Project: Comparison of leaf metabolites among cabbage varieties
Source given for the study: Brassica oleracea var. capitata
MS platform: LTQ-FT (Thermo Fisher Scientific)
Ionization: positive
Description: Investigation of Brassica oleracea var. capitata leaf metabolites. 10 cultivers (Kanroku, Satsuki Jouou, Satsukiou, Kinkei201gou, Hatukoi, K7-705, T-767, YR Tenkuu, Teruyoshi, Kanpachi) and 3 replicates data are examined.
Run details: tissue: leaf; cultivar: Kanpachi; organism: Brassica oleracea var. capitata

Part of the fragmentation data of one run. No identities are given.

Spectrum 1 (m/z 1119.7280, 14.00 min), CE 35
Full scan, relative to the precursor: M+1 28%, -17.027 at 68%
987.565=100, 720.520=47, 495.107=64

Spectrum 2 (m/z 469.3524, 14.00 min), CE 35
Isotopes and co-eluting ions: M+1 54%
450.963=100, 442.312=18, 435.416=8, 434.307=7, 431.083=9, 424.007=8, 423.136=6, 421.480=6, 405.308=7, 400.351=9,
398.114=9, 383.337=11, 322.055=5, 307.158=17, 289.109=11, 288.032=9, 235.299=6, 138.108=5

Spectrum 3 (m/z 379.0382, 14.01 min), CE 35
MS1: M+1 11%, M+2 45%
310.981=100, 310.039=39

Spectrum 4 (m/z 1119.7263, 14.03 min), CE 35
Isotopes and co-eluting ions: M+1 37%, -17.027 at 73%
1091.495=17, 987.431=100, 962.812=10, 641.817=98, 626.249=54, 611.893=30, 543.267=26, 476.227=18

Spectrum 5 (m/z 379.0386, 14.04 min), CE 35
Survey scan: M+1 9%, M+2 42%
310.993=100, 310.003=31

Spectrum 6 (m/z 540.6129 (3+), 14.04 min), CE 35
808.362=11, 736.935=15, 736.320=100, 531.983=23, 524.347=13, 523.296=54, 522.193=12, 499.004=16, 488.228=39, 477.712=11,
468.511=11, 461.367=17, 429.233=17, 392.958=29, 379.129=99, 364.924=18, 336.389=17, 290.157=14

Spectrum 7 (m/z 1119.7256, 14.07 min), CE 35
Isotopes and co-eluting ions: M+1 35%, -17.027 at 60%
1061.234=19, 987.356=74, 986.293=86, 960.654=42, 910.509=27, 712.236=47, 609.329=21, 493.013=100, 476.661=9, 327.263=24

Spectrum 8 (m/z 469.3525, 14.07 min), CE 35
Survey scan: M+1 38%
451.314=100, 450.714=47, 433.267=15, 427.999=13, 423.371=13, 406.237=21, 398.230=16, 383.045=14, 360.326=14, 357.029=21,
354.055=34, 350.258=24, 340.168=20, 336.742=34, 335.284=17, 307.207=28, 289.918=15, 231.248=18

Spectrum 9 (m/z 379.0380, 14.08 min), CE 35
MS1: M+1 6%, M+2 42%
310.973=100, 310.046=39

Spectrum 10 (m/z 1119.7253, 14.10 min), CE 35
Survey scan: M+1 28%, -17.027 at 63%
1101.514=12, 1069.045=10, 987.332=100, 986.196=18, 915.969=11, 905.418=16, 885.735=22, 861.079=45, 792.299=59, 695.352=16,
644.335=40, 609.585=10, 599.401=7, 559.101=40, 500.053=7

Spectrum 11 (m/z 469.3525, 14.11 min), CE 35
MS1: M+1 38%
452.669=50, 451.139=100, 428.158=64, 422.801=91, 389.163=52, 382.268=79, 361.216=47, 357.143=34, 327.956=70, 322.217=51,
307.038=92, 305.906=38, 293.064=50, 287.212=58, 260.133=64, 242.130=55, 239.043=73, 150.125=59

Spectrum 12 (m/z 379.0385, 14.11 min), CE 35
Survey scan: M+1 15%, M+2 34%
310.925=100, 309.917=33

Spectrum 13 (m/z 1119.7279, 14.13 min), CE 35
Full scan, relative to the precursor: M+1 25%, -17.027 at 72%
1101.562=73, 1021.349=37, 987.673=100, 969.468=15, 905.660=12, 721.309=19, 650.366=51, 644.034=15, 520.307=21, 477.312=14,
476.420=9

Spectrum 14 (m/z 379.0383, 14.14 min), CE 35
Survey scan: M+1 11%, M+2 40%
310.971=100, 309.990=32

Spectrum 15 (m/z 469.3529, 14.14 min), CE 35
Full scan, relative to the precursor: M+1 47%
460.985=40, 451.336=17, 430.321=18, 428.090=65, 424.178=19, 410.969=23, 409.328=34, 373.078=23, 367.361=20, 350.773=93,
307.158=100, 288.937=31, 269.780=81, 242.121=44, 231.244=61, 230.281=29, 166.920=32, 160.175=25

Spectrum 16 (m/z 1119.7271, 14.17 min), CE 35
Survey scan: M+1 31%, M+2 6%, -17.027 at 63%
1101.559=41, 1021.646=100, 987.687=15, 986.099=100, 969.050=14, 890.473=22, 772.976=36, 660.371=43, 626.197=37, 625.401=41,
599.340=31, 344.286=54, 311.051=39

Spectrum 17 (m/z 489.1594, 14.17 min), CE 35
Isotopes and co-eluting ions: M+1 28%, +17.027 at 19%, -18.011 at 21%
470.982=100, 433.234=2, 423.268=2, 399.732=1, 365.074=2, 308.739=2

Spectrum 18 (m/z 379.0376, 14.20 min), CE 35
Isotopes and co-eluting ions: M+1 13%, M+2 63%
310.938=100, 309.925=30

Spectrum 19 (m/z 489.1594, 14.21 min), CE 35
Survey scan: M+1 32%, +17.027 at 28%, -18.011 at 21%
479.828=7, 471.007=100, 430.265=1, 412.846=3, 309.086=2, 146.977=1

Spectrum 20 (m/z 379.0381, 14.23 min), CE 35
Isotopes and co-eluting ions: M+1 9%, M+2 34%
310.939=100, 310.000=32

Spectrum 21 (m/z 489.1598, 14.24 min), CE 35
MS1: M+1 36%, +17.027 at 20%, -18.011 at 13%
479.810=17, 474.731=2, 471.073=100, 465.999=2, 422.659=2, 413.235=8, 389.972=1, 308.889=1

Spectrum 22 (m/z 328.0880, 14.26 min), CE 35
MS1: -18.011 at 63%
311.070=2, 310.061=15, 294.921=1, 292.296=1, 286.967=1, 284.022=16, 282.016=5, 189.197=4, 166.075=100, 148.103=14,
133.110=1, 118.142=34

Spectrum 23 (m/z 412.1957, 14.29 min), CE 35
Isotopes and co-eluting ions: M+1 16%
353.049=39, 343.945=2, 191.110=100, 147.145=2

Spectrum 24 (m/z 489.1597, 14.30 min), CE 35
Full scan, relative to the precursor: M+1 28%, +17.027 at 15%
480.835=2, 479.901=28, 475.990=12, 470.996=100, 469.139=2, 457.310=2, 430.127=3, 422.118=8, 413.780=3, 397.416=4,
389.313=2, 379.981=2, 370.128=2, 369.374=3, 357.135=5, 349.052=2, 326.861=3, 309.145=2

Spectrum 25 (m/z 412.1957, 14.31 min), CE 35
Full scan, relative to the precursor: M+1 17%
353.119=37, 344.002=2, 191.097=100, 147.096=1

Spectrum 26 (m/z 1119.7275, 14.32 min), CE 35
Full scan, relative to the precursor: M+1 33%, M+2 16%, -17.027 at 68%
987.284=100

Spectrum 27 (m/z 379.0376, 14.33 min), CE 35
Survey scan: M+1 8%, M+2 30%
311.042=100, 309.979=33

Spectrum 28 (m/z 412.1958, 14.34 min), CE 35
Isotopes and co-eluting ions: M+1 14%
353.029=37, 343.892=1, 191.078=100, 147.126=2

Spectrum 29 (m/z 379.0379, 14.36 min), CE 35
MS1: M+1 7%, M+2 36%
310.964=100, 309.969=32

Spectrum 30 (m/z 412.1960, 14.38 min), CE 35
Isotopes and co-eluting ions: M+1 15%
353.046=36, 191.139=100, 147.031=2

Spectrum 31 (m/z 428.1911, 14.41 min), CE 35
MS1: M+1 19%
369.098=21, 207.098=100, 163.059=1

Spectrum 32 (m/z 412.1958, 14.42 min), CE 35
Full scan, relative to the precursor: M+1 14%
353.106=37, 191.156=100, 147.183=2

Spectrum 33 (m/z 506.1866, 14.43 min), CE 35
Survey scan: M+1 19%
487.841=20, 485.129=3, 483.800=5, 470.765=12, 464.921=14, 460.180=7, 433.203=9, 407.842=3, 350.293=4, 344.073=18,
339.412=5, 326.692=100, 325.041=19, 313.305=3, 309.305=15, 271.281=4, 165.172=79, 147.147=34

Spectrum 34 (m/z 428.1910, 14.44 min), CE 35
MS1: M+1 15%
369.059=19, 207.112=100, 163.117=2

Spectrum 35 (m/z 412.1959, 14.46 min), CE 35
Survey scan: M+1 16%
353.021=36, 191.139=100, 147.157=2

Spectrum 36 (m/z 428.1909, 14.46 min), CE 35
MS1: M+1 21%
369.064=20, 207.087=100, 163.168=2

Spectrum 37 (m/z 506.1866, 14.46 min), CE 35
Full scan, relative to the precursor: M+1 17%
489.012=15, 488.185=43, 481.509=7, 470.826=24, 469.358=7, 464.952=7, 453.071=3, 401.139=4, 358.896=4, 355.379=3,
345.362=3, 344.146=8, 340.107=2, 325.082=32, 308.919=59, 291.067=4, 165.151=100, 147.133=66

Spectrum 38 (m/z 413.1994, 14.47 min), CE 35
354.066=48, 353.156=21, 192.100=97, 191.135=100, 148.171=1

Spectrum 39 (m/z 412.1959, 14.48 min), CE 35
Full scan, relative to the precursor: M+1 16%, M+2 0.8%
353.034=36, 191.112=100, 147.097=3

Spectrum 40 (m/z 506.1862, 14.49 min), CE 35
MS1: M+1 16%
488.594=25, 487.651=20, 470.809=22, 464.853=5, 439.803=2, 392.798=3, 375.281=2, 354.970=2, 344.004=12, 326.775=100,
326.010=19, 324.994=30, 308.790=57, 265.316=2, 213.251=3, 165.016=84, 162.993=3, 147.126=47

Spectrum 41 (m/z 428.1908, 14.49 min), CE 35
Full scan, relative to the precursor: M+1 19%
368.959=19, 207.127=100, 163.136=1

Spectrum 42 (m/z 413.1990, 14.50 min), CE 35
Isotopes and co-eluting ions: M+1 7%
354.081=51, 353.244=21, 192.207=100, 191.120=98, 147.047=4

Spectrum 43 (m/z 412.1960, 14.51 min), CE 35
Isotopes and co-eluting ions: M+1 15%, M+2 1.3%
353.057=32, 191.103=100, 147.118=2

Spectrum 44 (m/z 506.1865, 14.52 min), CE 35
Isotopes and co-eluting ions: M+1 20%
488.995=12, 488.383=17, 487.704=7, 477.119=6, 471.032=13, 462.196=4, 358.046=5, 344.208=8, 331.387=3, 326.872=86,
326.161=34, 324.928=28, 308.889=53, 289.032=2, 260.141=2, 213.143=2, 165.073=100, 147.062=42

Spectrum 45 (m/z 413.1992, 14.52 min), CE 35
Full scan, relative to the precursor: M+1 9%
354.045=58, 353.032=19, 192.105=86, 191.164=100, 148.101=2, 147.031=2

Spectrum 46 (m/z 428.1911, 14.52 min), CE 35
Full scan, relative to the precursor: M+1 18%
369.056=21, 207.116=100, 163.187=2

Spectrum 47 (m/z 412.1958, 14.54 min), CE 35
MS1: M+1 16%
352.991=35, 191.135=100, 147.124=2

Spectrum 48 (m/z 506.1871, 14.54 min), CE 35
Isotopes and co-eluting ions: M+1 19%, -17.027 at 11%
489.304=12, 488.434=63, 487.257=11, 470.706=27, 432.938=4, 419.790=4, 377.118=14, 353.371=14, 344.955=4, 343.944=5,
330.166=7, 326.907=78, 326.159=26, 324.980=32, 309.072=43, 288.946=4, 165.055=100, 147.156=58

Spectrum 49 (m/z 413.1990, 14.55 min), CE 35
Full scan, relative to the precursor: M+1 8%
354.110=46, 353.061=20, 192.138=79, 191.145=100, 147.146=3

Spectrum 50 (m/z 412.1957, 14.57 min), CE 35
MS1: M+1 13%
353.106=36, 343.966=1, 191.123=100, 147.193=3

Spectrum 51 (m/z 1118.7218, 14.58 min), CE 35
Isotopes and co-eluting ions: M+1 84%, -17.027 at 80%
845.315=100

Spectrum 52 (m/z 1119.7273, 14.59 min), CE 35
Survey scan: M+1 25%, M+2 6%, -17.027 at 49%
673.653=100

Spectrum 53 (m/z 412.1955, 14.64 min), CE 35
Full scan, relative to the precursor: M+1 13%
353.087=35, 343.998=5, 191.086=100, 147.136=2

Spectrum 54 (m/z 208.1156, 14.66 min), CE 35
191.131=7, 190.185=57, 188.237=7, 184.960=17, 180.186=9, 169.800=4, 167.028=100, 162.212=6, 152.181=28, 151.155=24,
149.061=6, 145.943=12, 140.102=3, 138.123=19, 136.006=2, 134.177=16, 126.112=5, 101.962=2

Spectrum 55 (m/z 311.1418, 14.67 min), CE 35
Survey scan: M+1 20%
166.082=100, 146.080=2, 120.149=6

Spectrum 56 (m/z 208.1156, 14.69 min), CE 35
199.151=3, 191.154=16, 190.133=67, 187.942=6, 185.021=24, 180.194=18, 175.972=7, 172.194=3, 167.082=100, 166.104=4,
164.069=6, 162.117=7, 152.199=55, 151.185=25, 148.884=4, 147.186=5, 138.080=19, 105.861=3

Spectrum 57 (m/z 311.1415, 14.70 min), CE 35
282.984=2, 264.844=1, 247.017=1, 182.109=2, 166.097=100, 146.081=2, 120.145=6

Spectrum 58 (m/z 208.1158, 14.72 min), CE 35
191.090=8, 190.161=44, 188.123=2, 185.107=26, 180.090=10, 173.109=5, 167.817=2, 166.981=100, 162.086=6, 151.124=40,
149.853=2, 149.047=9, 146.166=15, 145.118=4, 138.046=19, 134.115=22, 133.114=15, 90.110=6

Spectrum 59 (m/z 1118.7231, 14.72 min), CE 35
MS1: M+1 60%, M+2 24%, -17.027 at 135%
507.597=100

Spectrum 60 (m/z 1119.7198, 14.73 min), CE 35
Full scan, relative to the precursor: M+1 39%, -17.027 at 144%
625.464=100

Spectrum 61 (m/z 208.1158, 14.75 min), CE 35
193.177=3, 191.203=12, 190.205=30, 187.188=2, 185.073=28, 167.057=100, 164.189=9, 162.120=3, 151.111=24, 150.188=4,
148.959=2, 148.143=2, 146.134=25, 145.090=4, 138.081=23, 134.141=26, 133.084=16, 124.103=2

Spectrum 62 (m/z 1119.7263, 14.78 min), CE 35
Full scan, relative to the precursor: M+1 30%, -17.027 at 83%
668.173=100, 487.014=25

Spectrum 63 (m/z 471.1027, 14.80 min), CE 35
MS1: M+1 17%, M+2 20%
453.051=26, 407.300=3, 396.061=70, 342.085=100, 325.034=2, 309.052=2, 308.096=28, 278.066=2, 274.143=6, 272.076=2,
267.014=9, 257.140=2, 256.104=4, 233.031=2, 199.030=3, 179.101=6, 162.144=3, 144.173=3

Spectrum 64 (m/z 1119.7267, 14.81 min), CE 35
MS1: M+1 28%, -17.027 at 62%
878.843=48, 810.598=100

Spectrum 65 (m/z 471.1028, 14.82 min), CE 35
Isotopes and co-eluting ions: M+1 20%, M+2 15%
453.086=23, 407.218=4, 396.156=72, 342.103=100, 325.053=5, 309.164=3, 308.117=29, 277.752=3, 274.166=7, 272.074=6,
266.970=8, 256.295=4, 245.207=3, 233.042=2, 220.969=2, 179.072=8, 162.073=4, 158.152=2

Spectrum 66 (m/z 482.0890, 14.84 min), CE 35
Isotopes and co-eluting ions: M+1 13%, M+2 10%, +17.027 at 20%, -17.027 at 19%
464.899=100, 463.994=44, 463.146=7, 462.347=10, 438.039=10, 414.367=11, 406.358=22, 395.956=13, 391.302=8, 384.987=88,
368.844=8, 336.946=8, 319.957=22, 306.247=8, 270.322=10, 248.086=12, 240.065=17, 173.053=8

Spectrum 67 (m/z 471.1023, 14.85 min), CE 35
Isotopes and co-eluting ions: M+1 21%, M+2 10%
453.136=28, 407.029=3, 396.090=84, 342.115=100, 325.013=11, 309.156=3, 308.132=33, 290.051=2, 278.184=4, 274.087=7,
272.032=2, 267.089=11, 256.178=7, 245.129=2, 238.860=2, 199.091=4, 179.140=10, 162.128=5

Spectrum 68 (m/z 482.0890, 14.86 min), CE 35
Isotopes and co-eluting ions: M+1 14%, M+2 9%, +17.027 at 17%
473.066=21, 465.487=11, 464.660=100, 463.524=26, 418.341=5, 406.173=12, 398.128=6, 396.269=8, 384.989=55, 367.117=4,
336.992=7, 324.249=6, 319.994=5, 308.735=6, 264.277=7, 261.234=3, 185.087=8, 181.149=4

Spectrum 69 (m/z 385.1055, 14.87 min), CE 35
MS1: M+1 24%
368.067=1, 367.028=6, 352.026=4, 349.159=1, 331.112=1, 289.038=2, 265.150=2, 247.134=1, 223.086=100, 205.028=1,
190.148=1, 146.088=9

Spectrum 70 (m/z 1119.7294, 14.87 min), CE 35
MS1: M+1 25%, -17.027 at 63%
486.546=100

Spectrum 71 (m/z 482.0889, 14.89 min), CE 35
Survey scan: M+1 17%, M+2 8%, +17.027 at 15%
472.867=6, 464.798=25, 463.859=21, 445.096=5, 442.239=8, 407.249=11, 384.818=100, 367.977=7, 353.104=7, 339.303=5,
336.849=31, 332.674=4, 320.275=9, 301.186=5, 277.984=9, 277.247=5, 253.149=8, 239.241=7

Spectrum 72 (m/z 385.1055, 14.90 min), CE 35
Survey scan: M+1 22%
368.153=1, 367.093=7, 352.156=5, 349.060=2, 331.059=2, 289.157=2, 265.110=2, 247.141=1, 223.046=100, 190.156=1,
146.110=9

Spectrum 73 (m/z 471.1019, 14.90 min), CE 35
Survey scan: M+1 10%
452.997=26, 406.959=4, 396.033=76, 342.064=100, 325.110=6, 309.080=11, 308.098=35, 291.357=2, 278.151=5, 274.050=5,
272.072=2, 267.129=8, 256.228=2, 199.184=4, 179.125=9, 162.103=4, 157.924=4, 146.970=3

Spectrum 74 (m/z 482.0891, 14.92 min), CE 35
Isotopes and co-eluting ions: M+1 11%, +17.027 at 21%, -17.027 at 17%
473.236=19, 465.233=6, 464.547=53, 463.812=16, 463.158=11, 449.274=13, 436.122=17, 418.191=14, 405.967=6, 384.873=100,
368.233=5, 352.849=7, 349.882=6, 337.179=14, 320.173=33, 296.999=10, 275.188=6, 194.990=5
